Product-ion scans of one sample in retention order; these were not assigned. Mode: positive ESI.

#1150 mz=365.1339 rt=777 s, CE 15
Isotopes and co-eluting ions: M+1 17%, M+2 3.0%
111.101:90 114.091:62 123.056:52 131.009:100 199.972:52 215.065:55 243.027:86 301.231:97 306.194:62 319.205:62 326.967:76 339.122:48

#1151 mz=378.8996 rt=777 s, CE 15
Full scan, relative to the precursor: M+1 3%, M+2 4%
129.069:46 136.935:46 186.111:100 187.102:73 202.050:46 227.024:43 233.117:49 245.115:37 266.070:39 350.335:39

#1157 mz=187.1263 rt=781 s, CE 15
107.037:46 107.074:43 121.076:36 122.082:75 130.065:22 134.955:46 140.047:36 146.086:30 147.067:49 148.087:27 152.107:22 159.102:24 167.077:100 168.166:22 172.102:57 173.105:22 174.096:33

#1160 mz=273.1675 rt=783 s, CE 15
108.083:27 108.087:18 114.067:16 127.907:18 146.070:11 146.094:16 147.112:17 177.116:17 183.105:14 184.101:27 186.126:11 189.135:20 204.083:14 211.111:14 214.101:37 228.135:45 231.144:15 232.135:17 249.072:14 261.138:17 263.951:13 273.167:100

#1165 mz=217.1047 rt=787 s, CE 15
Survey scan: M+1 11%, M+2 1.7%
100.891:31 102.996:46 104.869:26 110.910:59 111.929:28 121.061:32 124.917:35 129.868:27 130.955:46 131.084:40 132.889:28 142.941:42 152.076:41 162.106:45 163.039:27 165.921:100 165.932:26 166.015:32 168.808:91 177.153:24 196.169:31 205.033:26

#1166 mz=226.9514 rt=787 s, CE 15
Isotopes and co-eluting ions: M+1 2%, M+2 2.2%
106.066:61 115.117:42 124.087:50 127.106:43 132.047:43 145.080:48 148.082:46 148.086:100 153.110:56 157.089:42 161.106:48 167.071:45 172.076:43 173.071:71 175.095:48 184.092:48 184.103:53 185.110:58 198.104:48 198.138:43 199.114:98 212.097:73

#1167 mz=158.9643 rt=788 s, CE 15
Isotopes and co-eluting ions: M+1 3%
117.053:36 117.058:38 122.075:69 132.055:40 143.072:100 146.098:59 156.080:38

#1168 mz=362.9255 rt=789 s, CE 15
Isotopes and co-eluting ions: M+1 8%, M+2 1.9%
124.088:100 161.020:37 186.917:56 297.037:39 303.186:41 311.737:44 323.143:44 341.307:44

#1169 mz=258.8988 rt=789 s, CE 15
110.071:43 137.073:59 144.087:33 157.079:43 158.096:33 161.110:30 173.106:43 175.999:50 178.157:50 185.118:100 186.132:39 213.111:74 215.176:93 254.860:54

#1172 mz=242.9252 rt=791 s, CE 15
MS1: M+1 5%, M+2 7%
105.071:100 108.864:52 144.082:52 147.092:48 148.088:45 162.087:55 171.092:87 184.112:84 187.126:74 193.000:55 198.974:61 217.143:68 224.964:58 227.110:68 235.194:71 235.256:58 241.111:77

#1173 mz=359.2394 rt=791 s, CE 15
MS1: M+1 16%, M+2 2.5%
110.096:4 145.007:3 188.042:2 190.161:3 205.782:2 210.125:3 211.096:4 226.951:5 256.913:4 258.201:4 298.170:3 300.697:3 305.970:2 329.956:2 345.983:2 359.239:100

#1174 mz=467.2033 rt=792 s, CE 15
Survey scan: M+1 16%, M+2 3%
135.002:12 198.964:40 222.129:13 231.145:11 242.950:26 247.033:12 248.955:13 259.079:11 264.845:14 311.084:15 311.091:50 312.094:27 355.073:33 355.082:53 355.707:13 399.179:27 401.175:27 432.061:11 434.800:20 438.880:26 443.120:11 467.200:100

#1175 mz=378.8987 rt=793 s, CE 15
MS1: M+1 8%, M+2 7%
106.950:50 130.980:36 171.140:39 174.942:100 215.127:32 271.174:70 277.188:57 311.128:43 337.099:34

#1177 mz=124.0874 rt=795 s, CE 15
100.017:20 100.864:26 105.042:26 113.947:17 114.113:20 117.837:24 118.874:38 118.919:19 119.118:23 119.142:100 119.836:51 119.845:29 120.986:50 124.090:24

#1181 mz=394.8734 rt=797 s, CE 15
124.088:72 148.089:55 189.114:32 208.105:32 214.098:55 222.891:32 229.913:100 254.141:72 271.166:81 272.151:34 330.248:32 337.130:47 357.333:68

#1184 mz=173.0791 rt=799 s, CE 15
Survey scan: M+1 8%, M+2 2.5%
100.111:39 128.106:37 128.145:46 130.066:63 144.080:100 146.062:93 147.057:80 157.079:56 159.094:37 159.101:55 159.106:50

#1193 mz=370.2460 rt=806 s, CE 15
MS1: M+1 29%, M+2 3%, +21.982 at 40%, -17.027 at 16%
124.087:77 139.889:83 155.000:50 165.113:52 200.936:45 211.871:55 214.856:58 226.885:100 233.856:45 246.885:50 252.958:100 253.848:55 254.928:77 255.822:60 259.943:75 270.873:70 271.120:80 273.769:48 273.848:48 274.847:83 294.709:77 329.883:48

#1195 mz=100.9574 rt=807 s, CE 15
100.786:89 101.372:100

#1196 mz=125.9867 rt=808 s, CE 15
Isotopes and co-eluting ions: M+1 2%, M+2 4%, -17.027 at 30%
106.944:100

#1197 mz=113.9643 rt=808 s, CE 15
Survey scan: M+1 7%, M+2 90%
105.944:100

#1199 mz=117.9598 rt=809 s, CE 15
109.229:100

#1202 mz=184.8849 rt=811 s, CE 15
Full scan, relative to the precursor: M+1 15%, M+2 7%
100.959:22 101.932:16 101.951:100 103.973:22 138.042:36 143.918:23 143.922:39 168.082:20

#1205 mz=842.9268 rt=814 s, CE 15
256.129:44 336.082:41 452.301:79 503.601:71 529.780:59 556.725:44 580.085:41 595.177:47 602.546:59 630.732:68 635.654:91 641.427:44 646.928:68 670.696:79 717.402:79 724.352:47 739.896:100 764.859:56 772.249:50 781.610:62 781.808:41

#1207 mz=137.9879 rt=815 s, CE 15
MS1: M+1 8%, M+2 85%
114.092:36 122.124:38 124.986:74 127.919:100

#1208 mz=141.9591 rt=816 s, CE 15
100.174:52 102.013:66 103.956:100 104.272:59 105.904:55 111.562:86

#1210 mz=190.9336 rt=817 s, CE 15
107.049:32 108.051:28 121.042:25 139.079:33 162.919:19 164.118:20 168.924:23 183.082:100 183.857:48

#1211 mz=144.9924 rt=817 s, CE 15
111.462:100

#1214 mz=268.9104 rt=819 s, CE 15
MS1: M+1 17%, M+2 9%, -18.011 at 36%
104.039:30 114.920:45 126.877:36 128.873:33 132.904:63 133.916:100 135.871:42 144.067:75 146.976:25 149.912:38 150.917:49 166.930:83 184.944:32 189.862:49 191.871:26 192.913:39 199.915:56 200.859:41 205.862:28 219.955:36 237.114:28 261.099:38

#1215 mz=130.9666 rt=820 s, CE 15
124.965:100

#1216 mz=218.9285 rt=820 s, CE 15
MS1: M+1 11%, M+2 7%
104.955:53 111.069:50 118.923:85 120.954:41 121.952:94 122.947:100 128.063:56 132.900:47 134.063:59 136.933:48 136.937:72 136.973:74 138.107:47 143.911:44 150.917:82 168.926:59 177.044:44 200.061:76 212.875:76

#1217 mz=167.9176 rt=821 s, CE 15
110.061:48 112.956:58 113.963:55 130.960:58 130.966:46 133.977:100 152.064:65

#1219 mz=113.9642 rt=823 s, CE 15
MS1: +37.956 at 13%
100.235:56 102.897:37 103.396:36 103.765:54 105.686:49 108.870:100 109.899:41

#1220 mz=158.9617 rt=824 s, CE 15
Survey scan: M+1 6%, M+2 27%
100.949:47 119.139:100 121.960:97 132.904:67 155.986:60

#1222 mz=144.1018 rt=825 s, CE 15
103.956:98 144.101:100 144.106:64

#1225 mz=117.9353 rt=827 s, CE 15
100.356:100 104.638:50 107.357:87 107.706:63 110.944:59 112.220:50

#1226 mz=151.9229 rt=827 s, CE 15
113.962:100 113.966:89 117.952:42 121.047:93 142.035:76

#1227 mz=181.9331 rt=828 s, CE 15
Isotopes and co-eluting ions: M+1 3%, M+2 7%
100.958:100 144.992:48 149.907:71

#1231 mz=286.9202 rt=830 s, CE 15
113.906:15 114.909:8 127.865:7 128.873:13 144.865:7 146.016:9 166.933:8 172.859:8 187.901:8 188.132:11 191.883:8 192.870:14 192.913:10 208.264:13 209.873:100 212.863:12 227.885:34 227.891:9 228.895:8 244.820:9 260.799:8 264.728:12

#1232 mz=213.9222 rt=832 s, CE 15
130.946:100 130.958:72 133.914:66 167.100:59 167.920:52 174.965:66 175.918:90 177.102:82 199.924:93 209.875:66

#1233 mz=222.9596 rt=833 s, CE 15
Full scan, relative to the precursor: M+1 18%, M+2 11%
113.964:18 116.906:10 132.903:10 133.911:93 135.915:12 137.915:16 140.961:12 141.935:12 142.944:15 144.996:32 147.910:27 149.908:100 150.906:20 150.916:42 151.925:25 167.912:20 167.917:27 182.087:14 182.902:16 182.937:23 185.927:13 190.931:13

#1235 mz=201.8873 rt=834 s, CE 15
115.970:56 122.966:56 140.052:44 151.866:59 162.880:100 162.945:44 163.931:94 175.920:56 179.982:59

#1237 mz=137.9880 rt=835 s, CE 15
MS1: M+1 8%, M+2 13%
100.476:46 101.550:29 101.982:28 102.155:37 102.936:100 110.620:48 110.838:58 113.343:43 117.801:33 118.460:42 121.002:51 122.226:61 125.769:87 127.599:88

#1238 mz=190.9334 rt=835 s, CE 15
113.952:100 132.903:66 132.909:76 134.905:78 142.962:70 162.102:61 166.077:65 168.899:70

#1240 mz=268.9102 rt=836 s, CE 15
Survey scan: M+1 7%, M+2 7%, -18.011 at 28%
100.932:35 128.893:28 128.913:28 132.906:93 141.958:42 148.924:100 149.904:46 149.909:32 149.922:30 150.914:33 168.881:31 170.867:38 184.939:65 189.947:83 192.871:63 199.869:28 200.936:30 205.017:63 209.872:52 215.786:28 226.896:33 240.164:29

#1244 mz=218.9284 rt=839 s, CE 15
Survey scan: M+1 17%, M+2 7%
100.930:38 116.947:83 118.920:77 121.076:38 122.085:50 132.902:58 132.940:29 133.907:21 133.913:100 135.025:50 136.935:42 137.923:29 147.118:54 162.879:46 176.898:29 204.082:67 205.121:62 217.088:46

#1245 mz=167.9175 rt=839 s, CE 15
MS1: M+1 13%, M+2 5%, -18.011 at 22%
111.967:18 112.956:58 113.964:36 115.055:15 128.071:22 130.968:45 164.098:100

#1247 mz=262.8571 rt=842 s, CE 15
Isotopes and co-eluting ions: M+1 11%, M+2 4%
116.906:9 116.925:23 118.922:16 130.050:12 130.908:12 131.911:9 132.906:100 133.909:23 133.914:95 135.909:13 149.911:17 149.926:16 150.917:18 151.918:14 151.922:58 167.917:25 169.935:30 178.871:9 184.879:14 192.091:21 196.849:19 207.985:18

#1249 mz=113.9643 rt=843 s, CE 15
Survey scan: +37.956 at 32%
101.849:84 104.479:100

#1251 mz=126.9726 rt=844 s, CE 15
117.480:100

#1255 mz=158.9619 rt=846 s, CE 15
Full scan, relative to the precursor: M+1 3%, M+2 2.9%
100.612:49 107.554:100 110.613:76 119.814:43 124.733:38 128.640:51 128.787:46 128.858:41 129.255:43

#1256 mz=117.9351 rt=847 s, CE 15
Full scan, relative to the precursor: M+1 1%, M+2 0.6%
105.658:100

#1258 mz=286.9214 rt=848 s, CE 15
132.904:11 166.930:7 169.864:8 176.817:11 192.872:18 201.908:6 204.833:5 207.942:6 209.845:9 209.873:100 209.936:5 211.877:8 212.862:6 212.868:12 227.883:60 228.885:12 228.892:6 229.875:14 229.890:10 236.866:5 244.868:6 251.897:10

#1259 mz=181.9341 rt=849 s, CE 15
124.053:97 124.957:97 134.890:100 166.987:71

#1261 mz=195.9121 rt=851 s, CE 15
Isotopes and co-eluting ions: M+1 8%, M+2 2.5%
117.937:26 118.919:40 121.956:24 122.966:52 132.904:32 134.890:26 138.062:28 138.948:27 138.961:100 141.040:38 141.108:26 144.022:31 144.089:29 146.914:28 149.906:57 150.906:57 159.850:26

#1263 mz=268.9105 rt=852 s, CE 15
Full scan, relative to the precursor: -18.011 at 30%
128.871:38 130.984:19 132.902:100 132.906:72 136.033:61 142.102:51 148.922:43 149.906:75 150.916:91 151.917:51 152.160:44 162.913:19 165.047:24 172.863:47 184.943:31 188.877:18 192.868:21 193.876:23 203.893:20 209.937:88 210.882:57 212.890:34

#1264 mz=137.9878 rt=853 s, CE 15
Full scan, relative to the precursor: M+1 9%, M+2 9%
100.956:100 128.063:37

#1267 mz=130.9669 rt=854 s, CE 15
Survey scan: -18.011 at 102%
107.659:79 109.826:49 118.875:60 123.063:75 123.238:100

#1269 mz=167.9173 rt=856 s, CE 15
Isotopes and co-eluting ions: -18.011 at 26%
107.951:100 112.956:84 128.968:65 132.905:51 149.907:100 152.022:48

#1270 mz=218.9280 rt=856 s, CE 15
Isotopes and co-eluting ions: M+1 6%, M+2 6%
111.892:17 118.921:60 122.947:20 133.911:72 138.965:44 142.929:58 143.077:100 144.865:23 151.915:24 154.870:16 161.870:20 192.871:33 192.949:51

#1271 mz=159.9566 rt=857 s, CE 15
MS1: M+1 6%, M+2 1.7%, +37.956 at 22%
113.965:67 117.958:100 120.042:71

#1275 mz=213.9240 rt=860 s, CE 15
101.940:72 118.920:56 131.945:41 132.905:36 133.906:67 149.905:41 152.907:100 163.906:79

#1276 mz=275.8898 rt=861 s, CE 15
128.870:26 129.905:14 132.904:48 133.902:14 133.913:100 147.879:23 149.907:40 150.907:22 150.915:35 151.904:15 151.922:24 152.924:15 153.065:21 167.914:46 168.926:18 169.931:16 171.039:17 172.863:34 177.900:17 188.847:20 201.046:45 213.925:21

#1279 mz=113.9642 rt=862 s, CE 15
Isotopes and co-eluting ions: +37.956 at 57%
105.098:100 106.699:34 109.474:58

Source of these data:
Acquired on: Waters SYNAPT G2-S
